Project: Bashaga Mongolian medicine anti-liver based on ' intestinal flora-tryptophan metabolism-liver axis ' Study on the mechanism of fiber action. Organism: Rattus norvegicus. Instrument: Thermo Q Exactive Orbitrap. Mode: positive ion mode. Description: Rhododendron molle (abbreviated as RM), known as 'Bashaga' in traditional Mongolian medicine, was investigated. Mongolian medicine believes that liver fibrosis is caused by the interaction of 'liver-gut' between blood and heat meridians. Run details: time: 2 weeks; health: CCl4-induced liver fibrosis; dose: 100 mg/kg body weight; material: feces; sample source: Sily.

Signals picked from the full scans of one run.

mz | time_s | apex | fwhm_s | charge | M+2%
304.1908 | 233 | 4.3e5 | 9 | - | -
205.1224 | 233 | 3.4e5 | 62 | - | -
273.2213 | 233 | 3.2e5 | 21 | - | -
375.2647 | 233 | 2.9e5 | 21 | - | -
238.1074 | 233 | 2.4e5 | 11 | - | -
451.1600 | 235 | 1.9e6 | 9 | - | -
369.2254 | 235 | 1.7e6 | 17 | - | -
299.0915 | 235 | 1.7e6 | 9 | - | -
474.2603 | 235 | 1.5e6 | 9 | - | -
237.1850 | 235 | 1.5e6 | 11 | - | -
473.1420 | 235 | 1.5e6 | 9 | - | -
905.3940 | 235 | 1.2e6 | 9 | 1 | -
442.2096 | 235 | 1.1e6 | 22 | - | -
494.3103 | 235 | 1.1e6 | 11 | - | -
347.2429 | 235 | 9.3e5 | 13 | - | -
883.4111 | 235 | 9.0e5 | 11 | - | -
421.2583 | 235 | 8.8e5 | 34 | - | -
247.1694 | 235 | 7.7e5 | 19 | - | -
265.1799 | 235 | 6.2e5 | 32 | - | -
477.3209 | 235 | 5.9e5 | 39 | - | -
345.1336 | 235 | 5.8e5 | 15 | - | -
435.1651 | 235 | 5.5e5 | 13 | - | -
419.2427 | 235 | 5.1e5 | 32 | - | -
233.1174 | 235 | 4.8e5 | 26 | - | -
549.1756 | 235 | 4.8e5 | 9 | - | -
161.0599 | 235 | 4.7e5 | 32 | - | -
133.0649 | 235 | 4.2e5 | 34 | - | -
125.0963 | 235 | 4.1e5 | 41 | - | -
283.1905 | 235 | 3.7e5 | 36 | - | -
357.1341 | 235 | 2.9e5 | 17 | - | -
853.4013 | 235 | 2.8e5 | 15 | - | -
435.2364 | 235 | 2.6e5 | 43 | - | -
107.0496 | 235 | 2.3e5 | 38 | - | -
443.1314 | 237 | 2.2e6 | 9 | - | -
653.3065 | 237 | 2.0e6 | 11 | 1 | -
429.2999 | 237 | 1.7e6 | 39 | - | -
349.2374 | 237 | 1.7e6 | 36 | - | -
441.2017 | 237 | 1.6e6 | 9 | - | -
421.3065 | 237 | 1.4e6 | 13 | 1 | -
299.1277 | 237 | 1.4e6 | 11 | - | -
422.2286 | 237 | 1.3e6 | 9 | - | -
333.2424 | 237 | 1.1e6 | 17 | - | -
669.2511 | 237 | 1.0e6 | 9 | - | -
225.0757 | 237 | 1.0e6 | 13 | - | -
197.1174 | 237 | 8.9e5 | 9 | - | -
424.1964 | 237 | 8.9e5 | 9 | - | -
675.2879 | 237 | 8.6e5 | 13 | 1 | -
319.2267 | 237 | 8.3e5 | 30 | - | -
419.2910 | 237 | 7.8e5 | 11 | - | -
209.0809 | 237 | 7.0e5 | 49 | - | -
461.2989 | 237 | 7.0e5 | 13 | - | -
413.2513 | 237 | 6.2e5 | 26 | - | -
639.2406 | 237 | 5.6e5 | 15 | - | -
241.1798 | 237 | 5.4e5 | 13 | - | -
403.1393 | 237 | 4.9e5 | 26 | - | -
465.3209 | 237 | 4.5e5 | 67 | - | -
427.2310 | 237 | 4.0e5 | 23 | - | -
448.3144 | 237 | 3.7e5 | 45 | - | -
430.2256 | 237 | 3.6e5 | 11 | - | -
409.2201 | 237 | 3.5e5 | 52 | - | -
385.1277 | 237 | 3.4e5 | 17 | - | -
491.2999 | 237 | 3.4e5 | 30 | - | -
299.2006 | 237 | 3.3e5 | 58 | - | -
405.1549 | 237 | 3.2e5 | 13 | - | -
261.1849 | 237 | 2.7e5 | 30 | - | -
339.1794 | 237 | 2.6e5 | 28 | - | -
341.1951 | 237 | 2.6e5 | 36 | - | -
909.4252 | 239 | 2.1e6 | 9 | 1 | -
480.3171 | 239 | 1.7e6 | 11 | 1 | -
367.2100 | 239 | 1.5e6 | 21 | 1 | -
467.2756 | 239 | 1.1e6 | 13 | - | -
517.3289 | 239 | 1.1e6 | 13 | - | -
445.2948 | 239 | 1.1e6 | 67 | - | -
353.2317 | 239 | 9.5e5 | 56 | - | -
385.2373 | 239 | 9.3e5 | 43 | - | -
219.1380 | 239 | 8.6e5 | 49 | - | -
327.2166 | 239 | 8.3e5 | 36 | - | -
411.2357 | 239 | 8.2e5 | 22 | - | -
315.2319 | 239 | 8.1e5 | 19 | - | -
623.2097 | 239 | 7.9e5 | 9 | - | -
251.2005 | 239 | 7.5e5 | 11 | - | -
321.2424 | 239 | 7.3e5 | 34 | - | -
449.3263 | 239 | 6.8e5 | 30 | - | -
429.1524 | 239 | 6.2e5 | 13 | - | -
303.2318 | 239 | 6.2e5 | 39 | - | -
269.2111 | 239 | 5.9e5 | 9 | - | -
326.1960 | 239 | 5.9e5 | 26 | - | -
281.1747 | 239 | 5.8e5 | 41 | - | -
317.2110 | 239 | 5.8e5 | 78 | - | -
239.0551 | 239 | 5.8e5 | 13 | - | -
207.0652 | 239 | 5.4e5 | 43 | - | -
563.3552 | 239 | 5.4e5 | 24 | - | -
186.2218 | 239 | 5.3e5 | 11 | - | -
359.2693 | 239 | 5.0e5 | 11 | - | -
273.1851 | 239 | 4.9e5 | 45 | - | -
305.2473 | 239 | 4.5e5 | 28 | - | -
609.2803 | 239 | 3.9e5 | 11 | - | -
367.2267 | 239 | 3.9e5 | 37 | - | -
579.3502 | 239 | 3.9e5 | 24 | - | -
357.2425 | 239 | 3.7e5 | 32 | - | -
